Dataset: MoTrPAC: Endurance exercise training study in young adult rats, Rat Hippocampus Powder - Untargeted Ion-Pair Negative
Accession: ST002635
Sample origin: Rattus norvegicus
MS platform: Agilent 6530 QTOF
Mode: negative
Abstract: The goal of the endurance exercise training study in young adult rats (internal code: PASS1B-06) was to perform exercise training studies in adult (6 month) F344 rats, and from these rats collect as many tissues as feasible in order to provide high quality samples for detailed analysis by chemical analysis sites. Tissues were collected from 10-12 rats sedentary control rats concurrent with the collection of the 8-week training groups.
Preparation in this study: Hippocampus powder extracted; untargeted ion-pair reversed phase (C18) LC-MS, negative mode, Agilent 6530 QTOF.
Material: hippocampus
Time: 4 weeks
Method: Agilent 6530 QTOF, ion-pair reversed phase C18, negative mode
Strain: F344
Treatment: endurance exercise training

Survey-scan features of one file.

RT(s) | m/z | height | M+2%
516 | 1081.138 | 4.2e3 | -
516 | 888.633 | 3.6e3 | -
516 | 896.616 | 3.2e3 | -
516 | 1081.638 | 2.6e3 | -
516 | 900.125 | 2.2e3 | -
516 | 443.986 | 1.9e3 | -
516 | 907.609 | 1.5e3 | -
516 | 66.539 | 1.3e3 | -
516 | 66.868 | 1.2e3 | -
516 | 65.395 | 1.1e3 | -
517 | 731.077 | 3.6e3 | -
517 | 1084.646 | 3.1e3 | -
517 | 942.110 | 2.1e3 | -
517 | 953.143 | 1.8e3 | -
517 | 576.076 | 1.7e3 | -
517 | 1092.633 | 1.4e3 | -
518 | 709.115 | 4.8e3 | -
518 | 513.037 | 4.4e3 | -
518 | 526.028 | 4.0e3 | -
518 | 1182.121 | 3.6e3 | -
518 | 1163.105 | 3.3e3 | -
518 | 1106.126 | 3.0e3 | -
518 | 835.057 | 2.6e3 | -
518 | 1185.093 | 2.5e3 | -
518 | 819.085 | 2.5e3 | -
518 | 568.046 | 2.2e3 | -
518 | 879.039 | 1.8e3 | -
518 | 814.075 | 1.7e3 | -
518 | 586.050 | 1.6e3 | -
518 | 771.023 | 1.1e3 | -
519 | 516.011 | 4.2e3 | -
519 | 816.050 | 2.6e3 | -
519 | 915.110 | 2.3e3 | -
519 | 453.014 | 2.3e3 | -
519 | 529.004 | 2.0e3 | -
519 | 614.047 | 1.8e3 | -
519 | 509.994 | 1.6e3 | -
519 | 466.014 | 1.5e3 | -
519 | 937.091 | 1.5e3 | -
519 | 537.993 | 1.4e3 | -
519 | 975.131 | 1.3e3 | -
519 | 611.006 | 1.1e3 | -
520 | 885.055 | 4.0e3 | -
520 | 535.018 | 3.8e3 | -
520 | 608.030 | 2.2e3 | -
520 | 1011.310 | 2.2e3 | -
520 | 822.060 | 1.8e3 | -
520 | 130.944 | 1.6e3 | -
520 | 901.025 | 1.5e3 | -
520 | 1191.103 | 1.4e3 | -
520 | 815.025 | 1.2e3 | -
520 | 986.003 | 1.2e3 | -
521 | 970.034 | 1.7e3 | -
521 | 690.034 | 1.4e3 | -
521 | 964.015 | 1.1e3 | -
522 | 617.021 | 1.3e3 | -
522 | 920.033 | 1.3e3 | -
524 | 685.966 | 1.2e3 | -
525 | 306.077 | 3.5e3 | -
526 | 853.218 | 2.9e3 | -
526 | 875.201 | 2.0e3 | -
526 | 600.988 | 1.5e3 | -
526 | 897.186 | 1.5e3 | -
526 | 381.009 | 1.1e3 | -
527 | 528.138 | 2.7e3 | -
529 | 463.011 | 1.3e3 | -
537 | 697.090 | 1.5e3 | -
537 | 59.015 | 1.4e3 | -
538 | 675.107 | 2.4e3 | -
538 | 413.024 | 2.1e3 | -
539 | 1024.153 | 2.6e3 | -
539 | 328.046 | 2.6e3 | -
539 | 528.139 | 2.3e3 | -
539 | 762.068 | 1.5e3 | -
539 | 1162.270 | 1.4e3 | -
539 | 1006.145 | 1.2e3 | -
539 | 853.218 | 1.2e3 | -
540 | 1002.171 | 5.0e3 | 29
540 | 984.161 | 2.7e3 | -
540 | 671.078 | 2.5e3 | -
540 | 844.359 | 2.4e3 | -
540 | 677.092 | 2.4e3 | -
540 | 740.086 | 2.3e3 | -
540 | 974.203 | 2.0e3 | -
540 | 1118.307 | 1.8e3 | -
540 | 756.055 | 1.6e3 | -
540 | 996.174 | 1.6e3 | -
540 | 871.173 | 1.5e3 | -
540 | 753.084 | 1.4e3 | -
540 | 734.068 | 1.4e3 | -
540 | 961.686 | 1.3e3 | -
541 | 802.312 | 1.5e3 | -
541 | 1101.743 | 1.5e3 | -
541 | 950.193 | 1.4e3 | -
542 | 1090.750 | 1.6e3 | -
542 | 928.212 | 1.5e3 | -
543 | 652.171 | 4.8e3 | -
543 | 731.102 | 2.0e3 | -
543 | 939.706 | 1.3e3 | -
543 | 637.126 | 1.1e3 | -
544 | 275.088 | 1.5e3 | -
544 | 737.025 | 1.2e3 | 94
544 | 482.101 | 1.1e3 | -
545 | 667.065 | 3.3e3 | 60
545 | 845.362 | 1.7e3 | -
545 | 948.174 | 1.4e3 | -
546 | 261.073 | 4.0e3 | -
546 | 247.058 | 2.6e3 | -
546 | 395.087 | 1.6e3 | -
546 | 661.127 | 1.6e3 | -
546 | 939.201 | 1.5e3 | -
546 | 733.050 | 1.2e3 | -
547 | 773.198 | 3.2e3 | -
547 | 1007.240 | 2.2e3 | -
547 | 881.190 | 1.7e3 | -
547 | 903.174 | 1.5e3 | -
547 | 303.120 | 1.4e3 | -
547 | 1166.275 | 1.3e3 | -
548 | 1029.223 | 1.3e3 | -
549 | 1119.235 | 4.5e3 | 32
549 | 1141.219 | 2.2e3 | -
550 | 1038.022 | 4.2e3 | -
550 | 397.036 | 2.2e3 | -
550 | 762.070 | 1.1e3 | -
551 | 117.020 | 4.3e3 | -
551 | 507.084 | 2.1e3 | -
551 | 1148.217 | 1.4e3 | -
552 | 279.010 | 2.5e3 | -
552 | 257.028 | 1.2e3 | -
553 | 564.064 | 1.4e3 | -
553 | 621.046 | 1.2e3 | -
554 | 822.180 | 5.1e3 | -
554 | 844.162 | 4.2e3 | -
554 | 304.061 | 1.8e3 | -
554 | 866.143 | 1.8e3 | -
554 | 557.092 | 1.6e3 | -
555 | 768.128 | 2.0e3 | -
555 | 1055.198 | 1.3e3 | -
556 | 1057.192 | 1.8e3 | -
556 | 1035.211 | 1.3e3 | -
556 | 1079.175 | 1.3e3 | -
557 | 868.140 | 3.7e3 | -
557 | 717.125 | 2.9e3 | -
557 | 824.176 | 2.8e3 | -
557 | 236.023 | 2.1e3 | -
557 | 982.185 | 2.0e3 | -
557 | 404.150 | 1.9e3 | -
557 | 931.135 | 1.7e3 | -
557 | 130.944 | 1.4e3 | -
557 | 961.202 | 1.3e3 | -
557 | 558.061 | 1.1e3 | -
558 | 837.086 | 4.1e3 | -
558 | 61.989 | 3.8e3 | -
558 | 720.100 | 2.8e3 | -
558 | 815.105 | 2.6e3 | -
558 | 783.094 | 2.1e3 | -
558 | 805.075 | 1.7e3 | -
558 | 714.085 | 1.6e3 | -
558 | 322.044 | 1.6e3 | -
558 | 711.108 | 1.6e3 | -
559 | 711.030 | 5.0e3 | -
559 | 798.066 | 3.1e3 | -
559 | 951.132 | 1.6e3 | -
559 | 934.093 | 1.5e3 | -
559 | 973.115 | 1.4e3 | -
560 | 672.007 | 4.6e3 | -
560 | 663.014 | 1.5e3 | -
560 | 685.005 | 1.2e3 | -
560 | 650.025 | 1.2e3 | -
561 | 1197.049 | 2.3e3 | -
561 | 1191.035 | 1.4e3 | -
561 | 603.003 | 1.3e3 | -
561 | 1169.053 | 1.2e3 | -
562 | 330.044 | 3.8e3 | -
562 | 1177.196 | 2.5e3 | -
562 | 1054.018 | 2.3e3 | -
563 | 981.086 | 4.0e3 | -
563 | 787.111 | 3.6e3 | -
563 | 706.998 | 2.5e3 | -
563 | 664.973 | 2.2e3 | -
563 | 823.080 | 2.1e3 | -
563 | 810.169 | 1.7e3 | -
564 | 778.045 | 2.2e3 | -
564 | 975.112 | 1.5e3 | -
564 | 726.032 | 1.3e3 | -
565 | 643.117 | 3.5e3 | -
565 | 1142.118 | 1.5e3 | -
565 | 837.042 | 1.1e3 | -
566 | 819.072 | 4.1e3 | -
566 | 259.023 | 1.3e3 | -
567 | 994.116 | 2.6e3 | -
567 | 580.056 | 2.5e3 | -
567 | 841.058 | 2.3e3 | -
567 | 953.131 | 1.9e3 | 48
567 | 1016.096 | 1.8e3 | -
567 | 764.088 | 1.5e3 | -
567 | 325.071 | 1.3e3 | -
567 | 644.029 | 1.2e3 | -
568 | 742.114 | 3.2e3 | -
568 | 931.159 | 2.9e3 | -
